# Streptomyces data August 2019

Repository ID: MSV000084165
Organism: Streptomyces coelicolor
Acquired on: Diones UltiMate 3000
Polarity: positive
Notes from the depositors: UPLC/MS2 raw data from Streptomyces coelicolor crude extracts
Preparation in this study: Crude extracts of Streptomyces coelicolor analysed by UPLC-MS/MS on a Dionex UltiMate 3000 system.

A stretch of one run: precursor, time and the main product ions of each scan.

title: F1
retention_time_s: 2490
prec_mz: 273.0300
m_z: [129.996, 144.045, 273.033]
I: [25, 100, 11]

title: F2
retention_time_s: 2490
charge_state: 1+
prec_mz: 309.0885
m_z: [117.058, 118.066, 164.034, 192.029, 210.040, 281.092, 291.077, 309.087]
I: [1, 40, 20, 100, 7, 7, 14, 78]

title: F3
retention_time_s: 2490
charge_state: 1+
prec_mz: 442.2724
m_z: [77.924, 82.991, 92.050, 113.933, 177.066, 187.051, 219.077, 274.180, 334.202, 393.218, 410.243, 442.276]
I: [3, 3, 6, 3, 100, 4, 6, 4, 7, 16, 87, 5]

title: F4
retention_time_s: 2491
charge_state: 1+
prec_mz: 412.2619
m_z: [171.080, 303.207, 366.253, 394.249, 412.260]
I: [7, 5, 35, 36, 100]

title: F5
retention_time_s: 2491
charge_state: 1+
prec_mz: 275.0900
m_z: [67.026, 90.885, 131.992, 144.045, 164.046, 164.994, 210.951, 228.962, 275.089]
I: [5, 6, 13, 100, 8, 6, 8, 10, 54]

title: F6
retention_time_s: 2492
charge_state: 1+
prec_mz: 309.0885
m_z: [117.057, 118.066, 146.060, 164.034, 192.029, 281.092, 291.076, 309.087]
I: [1, 34, 1, 22, 100, 6, 12, 90]

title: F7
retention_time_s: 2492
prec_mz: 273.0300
m_z: [129.996, 144.045, 273.033]
I: [27, 100, 11]

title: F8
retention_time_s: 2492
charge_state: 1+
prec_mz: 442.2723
m_z: [68.051, 73.070, 92.051, 95.965, 177.066, 187.051, 189.058, 219.078, 236.023, 319.204, 334.204, 393.218, 410.244, 442.272]
I: [5, 3, 6, 3, 100, 6, 3, 7, 4, 4, 16, 13, 91, 6]

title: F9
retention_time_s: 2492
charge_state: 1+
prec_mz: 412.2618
m_z: [50.060, 57.041, 58.909, 146.185, 171.080, 226.136, 300.876, 366.254, 374.351, 394.250, 412.259]
I: [4, 4, 4, 4, 21, 4, 5, 52, 5, 37, 100]

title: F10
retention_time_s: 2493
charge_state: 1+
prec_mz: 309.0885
m_z: [117.058, 118.066, 146.060, 164.034, 192.029, 210.039, 281.092, 291.076, 309.087]
I: [1, 38, 1, 22, 100, 7, 5, 14, 82]

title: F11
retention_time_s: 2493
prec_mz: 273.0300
m_z: [129.996, 144.045, 273.033]
I: [25, 100, 12]

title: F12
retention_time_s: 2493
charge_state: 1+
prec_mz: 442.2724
m_z: [70.038, 92.050, 119.997, 132.029, 175.087, 177.066, 187.050, 262.777, 274.181, 275.918, 292.007, 301.242, 319.202, 334.202, 354.185, 393.219, 410.244, 419.878, 424.260, 442.275]
I: [2, 10, 3, 3, 4, 100, 5, 3, 11, 2, 3, 3, 6, 11, 3, 14, 85, 3, 5, 3]

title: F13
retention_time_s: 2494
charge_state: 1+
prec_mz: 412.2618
m_z: [93.051, 171.079, 303.206, 366.254, 394.251, 412.260]
I: [3, 6, 5, 34, 41, 100]

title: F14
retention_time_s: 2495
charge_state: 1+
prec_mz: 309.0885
m_z: [117.058, 118.066, 164.034, 192.029, 210.041, 281.092, 291.076, 309.087]
I: [3, 35, 24, 100, 9, 5, 14, 85]

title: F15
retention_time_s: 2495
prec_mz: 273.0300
m_z: [129.996, 144.045, 273.034]
I: [25, 100, 13]

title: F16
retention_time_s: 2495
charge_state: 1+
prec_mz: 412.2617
m_z: [51.019, 89.971, 171.080, 303.208, 366.255, 394.249, 412.260]
I: [2, 3, 12, 4, 34, 37, 100]

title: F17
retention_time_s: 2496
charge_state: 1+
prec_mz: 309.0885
m_z: [117.058, 118.066, 146.060, 164.034, 192.029, 210.040, 281.091, 291.077, 309.087]
I: [2, 39, 1, 19, 100, 8, 6, 13, 81]

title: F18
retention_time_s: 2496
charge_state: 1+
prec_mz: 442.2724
m_z: [68.051, 72.954, 89.960, 177.066, 200.777, 217.789, 219.077, 224.201, 238.055, 246.187, 274.181, 279.120, 297.821, 334.202, 354.181, 393.216, 410.244]
I: [3, 3, 3, 100, 3, 3, 5, 5, 3, 4, 7, 4, 3, 13, 4, 15, 99]

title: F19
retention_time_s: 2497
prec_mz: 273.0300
m_z: [77.043, 129.996, 144.045, 273.034]
I: [1, 28, 100, 12]

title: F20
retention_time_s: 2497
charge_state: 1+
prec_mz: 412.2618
m_z: [51.988, 171.079, 190.080, 199.189, 237.273, 366.253, 394.249, 412.260]
I: [3, 7, 5, 4, 4, 38, 40, 100]

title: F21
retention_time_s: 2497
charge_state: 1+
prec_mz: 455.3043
m_z: [183.894, 204.114, 224.201, 232.108, 357.302, 362.755, 446.787, 455.303]
I: [6, 43, 27, 100, 7, 6, 8, 97]

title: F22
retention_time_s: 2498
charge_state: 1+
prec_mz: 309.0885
m_z: [59.015, 102.131, 118.065, 164.034, 192.029, 210.040, 221.907, 281.093, 291.077, 309.087]
I: [1, 1, 34, 18, 100, 8, 3, 3, 14, 92]

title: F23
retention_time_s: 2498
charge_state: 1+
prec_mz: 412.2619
m_z: [69.064, 74.073, 124.872, 171.080, 248.306, 300.886, 339.119, 366.254, 394.249, 412.260]
I: [3, 3, 3, 5, 4, 3, 4, 34, 37, 100]

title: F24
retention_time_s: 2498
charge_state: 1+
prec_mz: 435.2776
m_z: [202.098, 347.057, 375.054, 435.277]
I: [17, 11, 11, 100]

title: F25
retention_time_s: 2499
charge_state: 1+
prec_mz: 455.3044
m_z: [90.035, 196.206, 204.113, 224.201, 232.108, 233.756, 455.304]
I: [5, 7, 53, 30, 100, 5, 83]

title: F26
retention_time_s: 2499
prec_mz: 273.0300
m_z: [84.053, 97.103, 129.996, 144.045, 273.034]
I: [2, 2, 27, 100, 13]

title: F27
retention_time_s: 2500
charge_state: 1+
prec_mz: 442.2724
m_z: [51.047, 68.050, 85.001, 92.051, 177.066, 178.779, 187.050, 201.066, 219.078, 224.202, 234.276, 274.180, 319.202, 334.201, 393.217, 410.244, 442.274]
I: [2, 3, 2, 4, 89, 3, 3, 3, 6, 3, 3, 12, 5, 13, 10, 100, 5]

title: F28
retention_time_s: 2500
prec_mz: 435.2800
m_z: [133.827, 201.090, 202.098, 347.058, 357.046, 375.053, 435.276]
I: [3, 3, 20, 10, 3, 16, 100]

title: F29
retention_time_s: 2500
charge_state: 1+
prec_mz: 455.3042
m_z: [106.091, 199.090, 204.113, 224.201, 232.108, 276.173, 370.207, 455.303]
I: [4, 5, 41, 36, 100, 5, 4, 82]

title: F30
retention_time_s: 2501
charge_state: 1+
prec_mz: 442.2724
m_z: [65.999, 68.051, 80.972, 92.050, 101.967, 117.035, 123.037, 161.071, 177.066, 187.051, 274.181, 319.204, 334.200, 365.298, 369.222, 393.216, 410.244]
I: [3, 2, 3, 7, 3, 3, 3, 4, 78, 6, 12, 5, 19, 3, 3, 14, 100]
